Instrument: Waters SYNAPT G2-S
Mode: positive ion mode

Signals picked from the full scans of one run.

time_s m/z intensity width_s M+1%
463 621.376 4.1e2 4 -
463 950.240 2.7e2 4 -
463 872.544 2.4e2 3 -
464 461.615 3.5e2 2 -
464 949.238 6.2e2 5 -
464 226.181 5.7e2 7 -
464 339.174 3.5e2 4 -
464 537.657 2.3e2 3 -
465 227.184 1.8e2 3 -
466 157.974 1.5e2 3 -
467 990.253 3.2e2 5 -
467 508.003 4.4e2 8 -
467 236.169 2.4e2 6 -
467 214.953 2.2e2 4 -
467 768.108 1.9e2 4 -
467 413.197 1.7e2 4 -
467 759.233 2.6e2 2 -
467 111.092 2.3e2 5 -
467 521.659 1.5e2 2 -
467 768.122 6.0e2 9 -
467 529.657 3.6e2 1 -
467 128.954 3.5e2 2 -
468 429.040 1.9e2 1 -
468 784.486 1.4e2 2 -
469 495.625 3.5e2 4 -
469 261.128 2.4e2 3 -
469 990.243 4.5e2 3 -
470 150.113 4.8e2 3 -
470 415.225 1.7e2 2 -
470 157.976 1.5e2 1 -
470 949.243 3.1e2 2 -
470 529.657 2.4e2 3 -
471 111.092 3.0e2 11 -
471 128.954 2.8e2 2 -
471 100.113 4.9e2 1 -
471 183.112 2.7e2 4 -
472 187.144 2.9e2 2 -
472 256.965 5.9e2 1 -
472 266.174 4.7e2 3 -
472 149.024 1.7e2 2 -
473 530.663 3.3e2 1 -
473 249.193 3.3e2 2 -
473 226.179 2.3e2 2 -
473 308.231 4.9e2 4 -
473 252.197 5.6e2 4 -
474 252.194 5.1e2 2 -
474 415.226 4.1e2 2 -
474 413.195 2.6e2 3 -
474 589.205 2.6e2 5 -
474 429.039 2.2e2 1 -
474 384.567 5.4e2 2 -
474 353.196 3.5e2 2 -
474 960.231 2.7e2 3 -
475 523.172 5.7e2 1 -
475 482.130 5.3e2 1 63
475 194.118 4.4e2 2 -
475 269.222 4.4e2 10 -
475 353.190 4.8e2 2 -
475 266.171 4.1e2 4 -
475 311.196 2.9e2 2 -
476 523.670 4.4e2 4 -
476 425.213 3.1e2 2 -
477 769.124 4.3e2 6 -
477 1062.336 5.5e2 3 -
477 535.185 3.9e2 8 -
477 474.620 2.7e2 3 -
477 946.257 3.6e2 6 -
477 313.159 2.6e2 4 -
477 922.217 5.8e2 5 -
477 353.195 3.8e2 5 -
477 183.113 2.2e2 5 -
477 531.163 2.2e2 3 -
477 1063.340 3.0e2 4 -
480 521.661 3.2e2 6 -
480 1081.360 6.3e2 5 -
480 530.667 4.7e2 4 -
480 435.267 3.6e2 7 -
480 394.305 2.7e2 4 -
480 415.225 5.6e2 8 -
481 1062.353 3.8e2 4 -
481 1080.337 5.0e2 4 -
481 532.177 6.2e2 2 -
481 82.998 4.0e2 11 -
481 429.040 4.5e2 7 -
482 183.194 6.1e2 5 -
483 483.257 3.4e2 2 -
484 325.189 5.0e2 4 -
484 759.231 2.7e2 3 -
484 523.670 4.7e2 5 -
484 1044.337 3.3e2 2 -
485 128.954 3.1e2 5 -
485 194.118 3.6e2 7 -
485 429.037 4.0e2 4 -
485 513.662 3.5e2 3 -
485 481.124 3.2e2 2 -
486 565.695 3.0e2 2 -
487 1097.348 4.9e2 5 -
487 183.194 6.1e2 5 -
488 399.219 2.8e2 2 -
488 561.654 5.2e2 3 -
